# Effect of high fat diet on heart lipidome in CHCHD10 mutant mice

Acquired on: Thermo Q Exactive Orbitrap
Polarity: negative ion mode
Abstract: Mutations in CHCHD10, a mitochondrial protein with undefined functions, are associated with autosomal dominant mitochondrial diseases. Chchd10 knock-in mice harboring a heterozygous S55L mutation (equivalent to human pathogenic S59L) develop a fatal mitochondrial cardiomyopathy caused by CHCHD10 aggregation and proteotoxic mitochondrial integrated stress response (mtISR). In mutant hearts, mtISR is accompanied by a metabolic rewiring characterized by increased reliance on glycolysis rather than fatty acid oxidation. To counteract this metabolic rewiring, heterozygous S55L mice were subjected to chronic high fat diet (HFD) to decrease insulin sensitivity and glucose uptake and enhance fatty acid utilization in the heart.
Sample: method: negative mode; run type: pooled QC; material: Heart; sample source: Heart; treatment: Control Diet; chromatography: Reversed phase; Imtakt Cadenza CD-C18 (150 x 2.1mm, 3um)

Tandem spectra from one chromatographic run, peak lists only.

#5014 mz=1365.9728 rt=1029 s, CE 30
strong (>30%): 74.956 93.886 167.975 185.993 332.151 434.280 555.679 648.227 981.242 1036.121

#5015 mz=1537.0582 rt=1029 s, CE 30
strong (>30%): 255.233 281.249
medium (5-30%): 51.833 91.600 91.810 134.516 152.995 176.274 282.253 328.618 460.622 747.513 749.061 1030.013 1406.205 1433.522
weak (<5%): 55.566 79.867

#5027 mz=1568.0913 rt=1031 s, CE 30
strong (>30%): 50.227 59.783 80.866 94.010 119.352 121.040 142.135 152.996 182.524 208.268 208.290 229.054 283.265 704.426

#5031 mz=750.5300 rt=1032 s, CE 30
strong (>30%): 78.959 168.043 282.252 690.564
medium (5-30%): 152.996 169.047 255.233 256.236 257.240 281.249 283.255 284.257 689.560 750.528

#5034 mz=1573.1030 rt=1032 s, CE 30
strong (>30%): 281.249
medium (5-30%): 63.406 68.528 76.028 84.223 91.561 104.805 119.152 140.012 142.244 225.816 291.949 327.231 379.538 560.217 777.621 794.375 948.397

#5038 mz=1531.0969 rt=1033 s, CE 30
strong (>30%): 255.232 281.248 747.511
medium (5-30%): 58.585 62.591 67.411 67.828 91.805 91.809 143.845 310.072 496.006 502.809 767.237

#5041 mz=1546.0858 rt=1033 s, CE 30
strong (>30%): 91.805 91.811 281.249 327.233
medium (5-30%): 51.280 51.520 62.602 73.783 93.796 109.813 121.557 168.576 225.484 255.233 288.452 371.588 397.696 1204.107

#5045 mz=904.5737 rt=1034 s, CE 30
strong (>30%): 112.986 279.232 357.281
medium (5-30%): 78.959 89.078 147.115 281.249 327.233 405.177 449.086

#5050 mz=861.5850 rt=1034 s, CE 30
strong (>30%): 241.012 279.233 283.265
medium (5-30%): 78.959 96.970 152.996 223.001 297.040 327.235 328.238 419.258 581.311 801.566
weak (<5%): 259.024

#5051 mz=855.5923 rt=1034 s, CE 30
strong (>30%): 279.232 307.265 308.268 795.570
medium (5-30%): 78.959 96.969 168.043 224.069 255.233 280.235 303.233 330.256 331.256 355.422 425.947
weak (<5%): 94.067 703.308 740.371

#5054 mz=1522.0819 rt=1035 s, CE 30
strong (>30%): 255.232 303.233
medium (5-30%): 67.310 68.344 68.400 71.482 109.684 175.676 222.945 335.180 738.509 752.472 770.291 845.807

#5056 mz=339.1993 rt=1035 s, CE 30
strong (>30%): 339.200
weak (<5%): 59.663 65.903 70.876 79.819 136.747 189.455

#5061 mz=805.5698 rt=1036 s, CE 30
strong (>30%): 255.233 256.237 279.233 280.236 281.240 303.234 745.543
medium (5-30%): 257.239 348.993 413.409 643.448

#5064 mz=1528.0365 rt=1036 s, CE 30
strong (>30%): 91.808 255.234 303.234
medium (5-30%): 57.093 58.051 78.959 115.090 196.782 223.587 236.737 246.346 258.316 281.249 390.759 390.811 605.534 632.999 1354.997

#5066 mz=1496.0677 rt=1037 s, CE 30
strong (>30%): 255.234 303.233 738.504
medium (5-30%): 84.002 84.988 143.075 329.366 1133.413 1337.082

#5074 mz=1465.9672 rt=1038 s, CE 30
strong (>30%): 99.118 240.741 307.025 646.949 1155.067

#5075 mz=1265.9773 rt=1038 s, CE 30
strong (>30%): 73.936 99.913 106.105 133.168 205.822 541.227 1115.657

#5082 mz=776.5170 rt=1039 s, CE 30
strong (>30%): 253.217 255.233 269.249 308.269 327.231
medium (5-30%): 78.959 140.011 168.043 196.037 256.237 267.233 281.249 283.244 307.264 309.270 329.248 427.215 716.520

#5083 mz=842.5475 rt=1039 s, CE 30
strong (>30%): 255.233 329.250 792.557
medium (5-30%): 73.070 78.959 94.042 152.997 165.094 269.250 285.258 742.198 745.556
weak (<5%): 52.070

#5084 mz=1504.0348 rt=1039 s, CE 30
strong (>30%): 91.809 255.233 281.248 303.233
medium (5-30%): 64.010 72.670 93.072 152.674 171.289 194.928 196.038 206.311 222.560 259.242 302.868 738.506 764.522 1480.190

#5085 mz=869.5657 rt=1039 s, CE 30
strong (>30%): 61.988
medium (5-30%): 255.234 689.488
weak (<5%): 132.907 437.191

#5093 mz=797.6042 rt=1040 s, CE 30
strong (>30%): 241.217 288.293 303.233
medium (5-30%): 78.959 152.996 283.264 737.584
weak (<5%): 168.044

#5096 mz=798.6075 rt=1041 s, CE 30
strong (>30%): 241.218 288.293 289.296
medium (5-30%): 242.221 283.265 284.268 303.234 304.238 738.584
weak (<5%): 78.959 152.996

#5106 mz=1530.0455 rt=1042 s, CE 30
strong (>30%): 281.248 303.233 764.520
medium (5-30%): 91.804 91.810 140.011 196.039 255.233 259.242 329.249 483.723 738.508 785.311 1010.218 1046.023
weak (<5%): 123.657 254.624 356.884

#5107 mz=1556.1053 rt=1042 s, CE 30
strong (>30%): 91.807 281.248 303.233
medium (5-30%): 74.173 87.515 108.069 145.899 241.214 255.234 261.357 296.938 329.247 409.064 532.008 694.145 764.522 1122.400 1135.117

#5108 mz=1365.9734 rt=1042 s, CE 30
strong (>30%): 58.942 197.234 221.866 288.261 600.108 617.725 1012.124 1159.511

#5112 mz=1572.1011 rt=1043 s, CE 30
strong (>30%): 281.249 303.233 304.237
medium (5-30%): 91.805 140.012 196.038 255.233 259.243 282.252 764.516 765.522
weak (<5%): 78.959 91.811 329.248

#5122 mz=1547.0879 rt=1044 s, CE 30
strong (>30%): 255.232 303.232
medium (5-30%): 52.058 67.945 91.808 93.727 93.787 140.012 256.237 281.248 304.236 405.672 721.892 738.513 739.507

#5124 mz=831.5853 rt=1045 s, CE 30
strong (>30%): 255.233 280.236 281.248 303.233 305.249 306.252 307.256 771.558
medium (5-30%): 165.070 214.115 224.068 256.236 257.239 279.233 282.250 283.257 764.520 770.557

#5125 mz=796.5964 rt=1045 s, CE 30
strong (>30%): 241.217 287.286 288.293
medium (5-30%): 736.582 737.586

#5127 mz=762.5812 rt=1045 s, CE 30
strong (>30%): 255.233 327.233
medium (5-30%): 59.013 78.959 140.012 168.043 196.038 283.243 452.277 702.564
weak (<5%): 229.196

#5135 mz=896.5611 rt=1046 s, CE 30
strong (>30%): 91.808 112.986
medium (5-30%): 57.845 61.988 101.636 125.819 485.627 871.861

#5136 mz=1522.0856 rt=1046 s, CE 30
strong (>30%): 255.232 303.234 304.236
medium (5-30%): 56.133 56.342 59.014 61.287 87.699 149.873 192.396 281.248

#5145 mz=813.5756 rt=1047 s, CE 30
strong (>30%): 303.234 304.237 305.240 753.557
medium (5-30%): 78.959 221.932 282.245 306.242 307.264 438.483 537.518 569.654 583.316 751.525 752.548

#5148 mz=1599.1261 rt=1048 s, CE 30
strong (>30%): 281.247 303.234 329.249
medium (5-30%): 55.236 60.523 80.300 97.728 121.912 225.536 269.497 348.535 437.141 530.429 649.724 1211.862

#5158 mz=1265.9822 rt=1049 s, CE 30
strong (>30%): 51.021 284.172 303.147 303.883 344.056 344.099 456.672 1046.542 1080.124 1105.691

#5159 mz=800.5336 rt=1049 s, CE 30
strong (>30%): 288.293 289.296 303.234 750.542
medium (5-30%): 78.959 188.194 226.267 240.122 241.218 242.222 259.245 279.233 290.299 309.282 310.283 739.586 740.592 800.544

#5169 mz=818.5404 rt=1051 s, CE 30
strong (>30%): 78.959 255.233 267.269 279.233 305.249 403.262 768.551
medium (5-30%): 61.988 281.248 282.252 317.836 341.265 404.266 421.271 463.054 731.501
weak (<5%): 69.013

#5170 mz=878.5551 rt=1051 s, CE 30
strong (>30%): 281.249 329.249 818.571
medium (5-30%): 78.959 112.986 168.043 224.070 231.212 255.233 285.259 506.323
weak (<5%): 59.013 355.264

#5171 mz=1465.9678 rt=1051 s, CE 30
strong (>30%): 66.983 210.238 345.953 386.274 585.956

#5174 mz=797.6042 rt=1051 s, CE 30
strong (>30%): 241.217 288.293
medium (5-30%): 737.583

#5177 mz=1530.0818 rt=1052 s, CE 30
strong (>30%): 281.249 303.233
medium (5-30%): 87.193 91.805 91.810 116.810 143.427 143.682 196.038 259.243 312.828 329.247 420.035 429.870 764.520 1016.134 1310.709 1476.615

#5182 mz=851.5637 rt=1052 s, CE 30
strong (>30%): 255.233 329.249 792.554
medium (5-30%): 78.959 168.043 285.259 327.233 480.302 791.541

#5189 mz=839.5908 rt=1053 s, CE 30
strong (>30%): 269.249 303.233 780.554
medium (5-30%): 78.959 259.243 329.249 330.252 331.255 494.327 778.554 779.562
weak (<5%): 168.043

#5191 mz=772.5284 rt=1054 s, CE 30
strong (>30%): 279.233 283.264
medium (5-30%): 152.996 329.247
weak (<5%): 78.959

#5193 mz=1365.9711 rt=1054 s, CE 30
strong (>30%): 51.934 78.015 102.111 206.060 207.956 221.071 506.034 520.977 522.322 615.829 851.491 964.641 1169.500 1337.705

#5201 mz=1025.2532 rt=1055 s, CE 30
strong (>30%): 91.022 165.040 223.029
medium (5-30%): 86.093 89.100 98.024 149.010 157.871 239.061 255.740 324.698 348.687

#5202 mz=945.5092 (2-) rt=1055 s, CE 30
strong (>30%): 63.385 87.696 87.719 91.806 91.811 98.204 116.488 125.264 290.085 1280.069 1413.092

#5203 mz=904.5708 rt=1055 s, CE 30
strong (>30%): 112.986
medium (5-30%): 50.935 162.159 295.025 367.411

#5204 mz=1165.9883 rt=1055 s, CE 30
strong (>30%): 179.793 203.757 375.283 399.922 470.455 532.617

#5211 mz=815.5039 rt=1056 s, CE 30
strong (>30%): 78.959 140.012 196.038 283.243 327.231 328.237 436.283 747.517
medium (5-30%): 59.013 66.099 279.233 281.250 284.248 307.263 390.250 408.942 437.284 807.462

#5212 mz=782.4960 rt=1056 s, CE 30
strong (>30%): 255.233 279.233
medium (5-30%): 714.507
weak (<5%): 764.701

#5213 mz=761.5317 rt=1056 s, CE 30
strong (>30%): 78.959 168.043 255.233 281.249 701.559
medium (5-30%): 253.218 269.249 283.244 327.232 761.528
weak (<5%): 140.011 254.220

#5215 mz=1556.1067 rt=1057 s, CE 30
strong (>30%): 50.438 88.811 115.742 134.766 224.395 247.001 283.242 295.810 325.509 332.183 379.860 442.933 487.009 937.749

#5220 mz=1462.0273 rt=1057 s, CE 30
strong (>30%): 255.232 279.233 327.234
medium (5-30%): 59.013 140.012 283.243 436.282 714.508 746.513
weak (<5%): 78.959 196.038 293.255

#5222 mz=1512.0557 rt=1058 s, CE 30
strong (>30%): 91.809 281.248 283.243 303.233 327.233 747.519
medium (5-30%): 78.959 140.012 149.999 183.526 282.692 328.238 746.509 880.783 1027.919 1140.350 1222.754 1461.940

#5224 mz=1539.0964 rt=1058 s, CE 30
strong (>30%): 91.805 91.811 283.242 327.232 747.510
medium (5-30%): 51.065 78.959 91.176 281.249 328.236 643.608 746.501 766.766 783.244

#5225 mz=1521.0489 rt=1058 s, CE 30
strong (>30%): 279.233 283.264
medium (5-30%): 57.299 62.317 78.642 82.314 91.806 91.811 105.347 106.727 112.272 256.347 280.236 327.234 773.526 774.540 882.349
weak (<5%): 53.042

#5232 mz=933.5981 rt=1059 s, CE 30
strong (>30%): 283.243 327.233 436.283 746.507
medium (5-30%): 55.925 78.959 85.111 89.867 179.893 229.198 235.855 240.847 345.178 491.543 549.213 564.206 628.332 706.751

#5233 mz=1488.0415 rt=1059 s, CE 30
strong (>30%): 279.232 281.249 327.232
medium (5-30%): 56.933 89.073 89.885 153.972 255.232 280.236 284.074 746.520

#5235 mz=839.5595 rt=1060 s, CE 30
strong (>30%): 78.959 152.996 269.250 283.265 284.267 285.269 303.233 752.517
medium (5-30%): 153.999 286.271 329.249 331.256 420.260 421.263 511.546 778.562 779.560 780.548

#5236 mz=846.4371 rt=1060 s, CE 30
strong (>30%): 78.959 141.960 179.892 196.895 239.238 375.231 846.426
medium (5-30%): 57.992 114.949 115.920 138.075 252.998 262.834 303.829 311.170 502.205

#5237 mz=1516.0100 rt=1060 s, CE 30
strong (>30%): 283.245 327.234 746.511 753.368 1316.139
medium (5-30%): 102.555 114.459 123.747 143.587 167.572 209.057 397.752 464.536 589.565 757.971 914.966 1071.403 1145.509

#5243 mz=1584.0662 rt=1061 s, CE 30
strong (>30%): 152.996 283.264
medium (5-30%): 78.959 284.268 329.247 419.257 437.266 749.509 750.512 836.540
weak (<5%): 91.810

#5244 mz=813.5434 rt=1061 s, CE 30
strong (>30%): 78.959 152.996 283.265 284.268 305.249 327.233 726.515
medium (5-30%): 303.233 306.251 419.257 420.261 436.282 725.504 746.509 813.546
weak (<5%): 153.999 418.274 438.270

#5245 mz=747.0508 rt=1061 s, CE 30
strong (>30%): 283.243 327.233 436.283
medium (5-30%): 59.013 78.959 140.012 196.038 229.196 239.238 284.245 328.236 418.272 437.286

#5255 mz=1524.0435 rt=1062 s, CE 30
strong (>30%): 91.806 269.249 283.241 327.233
medium (5-30%): 68.040 78.959 79.395 91.811 161.303 279.231 284.249 328.238 436.281 756.147 774.272 985.026 1134.275 1354.664

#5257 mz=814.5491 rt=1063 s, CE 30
strong (>30%): 78.959 283.239 327.233 436.283 746.513
medium (5-30%): 59.013 140.012 152.996 196.038 229.196 239.239 283.266 284.269 285.270 305.249 306.253 418.273 727.520

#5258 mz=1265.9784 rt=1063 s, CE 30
strong (>30%): 91.807
medium (5-30%): 65.476 80.951 86.271 103.612 112.320 130.335 510.707

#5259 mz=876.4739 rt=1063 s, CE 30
strong (>30%): 164.927 223.963 283.264 520.235 876.468
medium (5-30%): 78.959 106.944 134.083 142.147 267.000 327.233 379.722 457.191

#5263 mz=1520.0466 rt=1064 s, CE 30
strong (>30%): 283.243 327.233 746.513 772.529
medium (5-30%): 59.013 78.959 91.808 140.012 196.038 229.196 328.236 418.272 436.284 444.288 462.298 773.524

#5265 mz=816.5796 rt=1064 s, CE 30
strong (>30%): 267.232 281.249
medium (5-30%): 78.959 255.233 269.249 279.233 293.249 305.250 327.233 328.236 329.244 331.264 748.515 756.554

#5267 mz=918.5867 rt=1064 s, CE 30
strong (>30%): 152.996 283.265
medium (5-30%): 78.959 419.257 918.580
weak (<5%): 327.232

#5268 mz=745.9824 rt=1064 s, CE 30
strong (>30%): 283.243 327.233 436.283
medium (5-30%): 59.013 78.959 140.012 196.038 229.196 239.239 418.273
